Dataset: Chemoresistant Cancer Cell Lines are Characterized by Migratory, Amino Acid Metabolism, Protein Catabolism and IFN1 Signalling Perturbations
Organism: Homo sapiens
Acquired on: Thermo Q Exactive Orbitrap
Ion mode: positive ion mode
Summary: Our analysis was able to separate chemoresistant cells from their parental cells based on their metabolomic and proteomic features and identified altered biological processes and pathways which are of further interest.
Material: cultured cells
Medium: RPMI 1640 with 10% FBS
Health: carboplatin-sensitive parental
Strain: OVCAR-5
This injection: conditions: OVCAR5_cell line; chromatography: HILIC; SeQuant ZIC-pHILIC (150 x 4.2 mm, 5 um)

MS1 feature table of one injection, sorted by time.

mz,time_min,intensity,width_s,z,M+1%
174.1238,10.75,1.5e6,17,-,-
237.0484,10.75,1.2e6,19,-,-
145.0285,10.75,1.2e6,80,-,-
188.1282,10.75,1.1e6,15,-,-
457.2039,10.75,1.1e6,10,-,-
117.4399,10.75,7.9e5,5,-,-
285.1786,10.76,1.2e6,9,-,-
175.1192,10.76,1.1e6,19,-,-
154.0838,10.78,2.1e6,9,-,-
132.1385,10.78,1.5e6,11,-,-
176.0658,10.78,1.4e6,15,-,-
263.1963,10.79,3.1e6,10,-,-
223.0327,10.79,3.1e6,15,-,-
456.2056,10.79,1.4e6,12,-,-
405.8061,10.79,1.2e6,10,-,-
156.0770,10.79,1.1e6,22,-,-
761.5851,10.79,7.1e5,9,-,-
133.0994,10.81,3.5e6,17,-,-
344.1927,10.81,2.1e6,15,-,-
132.1429,10.81,1.9e6,9,-,-
235.1651,10.81,1.4e6,8,-,-
132.0784,10.81,8.3e5,6,-,-
458.2019,10.81,7.7e5,9,-,-
398.8993,10.81,7.6e5,7,-,-
132.1155,10.82,3.6e6,17,-,-
347.0921,10.82,6.7e5,8,-,-
514.3120,10.84,1.2e6,18,-,-
324.8256,10.84,9.9e5,10,-,-
504.3276,10.84,9.0e5,11,-,-
92.0583,10.84,6.6e5,19,-,-
375.2388,10.84,6.2e5,6,-,-
146.9972,10.85,1.3e6,17,-,-
213.1233,10.85,1.1e6,44,-,-
600.4045,10.85,7.0e5,37,-,-
118.0545,10.87,1.2e6,4,-,-
322.8670,10.87,6.5e5,11,-,-
506.7078,10.88,8.9e5,51,-,-
324.8655,10.88,7.8e5,8,-,-
181.1128,10.88,7.7e5,8,-,-
114.0915,10.88,6.2e5,36,-,-
445.1650,10.90,3.5e6,31,-,-
216.0302,10.91,5.8e5,13,-,-
279.1568,10.93,8.2e5,11,-,-
151.8616,10.94,5.9e5,72,-,-
186.1241,10.96,8.0e5,26,-,-
403.1123,10.96,7.8e5,15,-,-
144.9667,10.99,2.3e6,10,-,-
191.1029,10.99,1.1e6,19,-,-
192.0244,10.99,8.2e5,18,-,-
194.1177,11.00,3.0e6,77,-,-
176.0377,11.00,1.6e6,15,-,-
160.1081,11.00,1.1e6,10,-,-
145.0264,11.00,8.7e5,14,-,-
146.9578,11.00,7.7e5,6,-,-
416.7790,11.00,7.3e5,42,-,-
245.1860,11.00,6.9e5,47,-,-
227.1874,11.00,6.8e5,25,-,-
216.0804,11.00,6.7e5,12,-,-
374.7491,11.00,6.4e5,25,-,-
231.1338,11.00,6.0e5,70,-,-
147.0279,11.00,5.7e5,33,-,-
130.9666,11.02,3.5e6,89,-,-
325.8489,11.02,2.8e6,64,-,-
227.0639,11.02,1.1e6,22,-,-
215.0355,11.02,9.6e5,33,-,-
446.1679,11.02,8.4e5,27,-,-
188.0557,11.02,7.3e5,5,-,-
209.1651,11.02,6.3e5,25,-,-
196.0440,11.02,6.1e5,5,-,-
205.0821,11.03,3.6e6,21,-,-
145.0014,11.03,2.6e6,9,-,-
178.0862,11.03,2.3e6,15,-,-
504.7095,11.03,2.1e6,26,-,-
349.2643,11.03,2.0e6,7,2,51
212.0557,11.03,9.1e5,9,-,-
150.0351,11.03,9.0e5,6,-,-
147.0764,11.03,7.7e5,27,-,-
112.0507,11.03,7.7e5,8,-,-
370.0131,11.03,6.7e5,9,-,-
502.7113,11.05,2.3e6,28,-,-
170.0424,11.05,1.0e6,16,-,-
212.0679,11.05,8.8e5,8,-,-
118.0583,11.05,8.0e5,5,-,-
131.9617,11.05,6.3e5,42,-,-
146.9925,11.06,1.4e6,68,-,-
150.0421,11.06,1.3e6,14,-,-
144.9354,11.06,1.2e6,58,-,-
172.1164,11.06,7.4e5,57,-,-
90.0914,11.06,6.9e5,68,-,-
166.9803,11.06,6.3e5,38,-,-
155.0688,11.08,9.6e5,15,-,-
322.8672,11.08,5.7e5,10,-,-
213.9780,11.09,3.3e6,15,-,-
400.2439,11.09,9.8e5,80,-,-
128.0708,11.09,6.3e5,49,-,-
196.8845,11.11,1.3e6,87,-,-
500.7126,11.11,1.1e6,25,-,-
423.1829,11.11,8.8e5,21,-,-
138.0487,11.12,3.4e6,13,-,-
228.0979,11.12,3.1e6,20,-,-
343.9370,11.12,1.8e6,9,-,-
102.0551,11.12,1.2e6,15,-,-
194.0225,11.12,1.0e6,9,-,-
372.7510,11.12,7.3e5,53,-,-
217.9938,11.12,6.3e5,8,-,-
259.0202,11.14,2.2e6,15,-,-
341.9391,11.14,1.7e6,12,-,-
144.9633,11.14,1.7e6,4,-,-
144.9978,11.14,1.6e6,35,-,-
158.0681,11.14,1.6e6,10,-,-
88.0757,11.14,8.9e5,20,-,-
146.9614,11.14,8.8e5,16,-,-
146.9963,11.14,8.1e5,25,-,-
212.1226,11.14,7.8e5,6,-,-
129.0660,11.14,6.6e5,15,-,-
257.0003,11.14,6.1e5,10,-,-
172.0403,11.16,7.5e5,7,-,-
367.1599,11.16,6.5e5,11,-,-
249.1847,11.16,6.2e5,70,-,-
150.0682,11.17,1.3e6,10,-,-
261.0184,11.17,1.3e6,17,-,-
144.9667,11.19,2.2e6,17,-,-
210.8988,11.19,1.3e6,5,-,-
227.1137,11.19,9.3e5,17,-,-
414.7808,11.19,9.1e5,56,-,-
212.1340,11.19,9.0e5,16,-,-
315.1583,11.19,7.8e5,32,-,-
170.1174,11.20,1.7e6,13,-,-
86.0964,11.20,1.4e6,14,-,-
215.0942,11.20,1.1e6,78,-,-
212.1762,11.20,6.0e5,19,-,-
300.2044,11.22,8.8e5,18,-,-
171.1491,11.22,6.0e5,32,-,-
123.9549,11.23,7.5e5,27,-,-
261.1444,11.23,5.7e5,10,-,-
257.1504,11.25,1.0e6,31,-,-
138.0550,11.26,2.7e6,18,-,-
212.1284,11.26,1.5e6,3,-,-
144.9588,11.26,1.5e6,6,-,-
227.6771,11.26,1.4e6,21,-,-
146.9996,11.26,1.1e6,4,-,-
212.8972,11.26,9.8e5,37,-,-
322.8275,11.26,6.8e5,17,-,-
315.0434,11.26,6.5e5,16,-,-
233.8906,11.26,5.7e5,13,-,-
132.9648,11.28,1.7e6,61,-,-
125.9536,11.28,5.7e5,15,-,-
244.8783,11.29,6.6e5,23,-,-
156.0873,11.29,6.2e5,20,-,-
378.1325,11.29,6.2e5,8,-,-
186.1125,11.31,8.7e5,17,-,-
472.3775,11.31,6.8e5,15,-,-
236.0725,11.34,1.7e6,64,-,-
413.2885,11.34,9.0e5,24,-,-
212.0620,11.34,8.7e5,10,-,-
391.2839,11.34,8.1e5,84,-,-
195.1348,11.35,3.0e6,15,-,-
217.1237,11.35,2.6e6,16,-,-
203.1393,11.35,2.5e6,13,-,-
240.1101,11.35,1.6e6,16,-,-
106.0864,11.35,1.3e6,26,-,-
191.0552,11.35,9.3e5,12,-,-
416.1853,11.35,8.5e5,14,-,-
199.0635,11.35,7.8e5,12,-,-
333.8113,11.35,6.0e5,21,-,-
412.7825,11.35,6.0e5,11,-,-
321.0765,11.35,5.8e5,11,-,-
227.0791,11.37,1.4e6,19,-,-
216.0301,11.37,1.0e6,24,-,-
145.0265,11.37,1.0e6,24,-,-
186.0764,11.37,9.4e5,13,-,-
429.2161,11.37,9.3e5,16,-,-
149.0233,11.37,9.2e5,62,-,-
199.1011,11.38,8.4e5,15,-,-
229.1814,11.38,6.4e5,27,-,-
235.0809,11.40,3.2e6,25,-,-
331.2537,11.40,1.2e6,5,-,-
416.1598,11.40,8.4e5,16,-,-
366.0963,11.40,6.6e5,15,-,-
164.9815,11.41,1.2e6,56,-,-
121.9581,11.41,1.1e6,41,-,-
144.9626,11.43,2.0e6,22,-,-
370.0126,11.43,8.7e5,30,-,-
172.1334,11.44,2.8e6,15,-,-
193.1419,11.44,2.0e6,30,-,-
380.1349,11.44,1.6e6,16,-,-
455.1672,11.44,8.3e5,10,-,-
340.2169,11.44,6.3e5,21,-,-
204.0868,11.46,3.5e6,14,-,-
244.0792,11.46,3.1e6,12,-,-
222.0975,11.46,2.7e6,12,-,-
144.9368,11.46,1.1e6,46,-,-
212.1163,11.47,1.7e6,79,-,-
175.0715,11.47,8.0e5,34,-,-
212.0617,11.49,9.5e5,7,-,-
212.1347,11.49,9.0e5,5,-,-
227.1874,11.49,5.7e5,15,-,-
145.0045,11.50,1.6e6,14,-,-
187.1078,11.53,1.2e6,33,-,-
168.0688,11.53,5.7e5,28,-,-
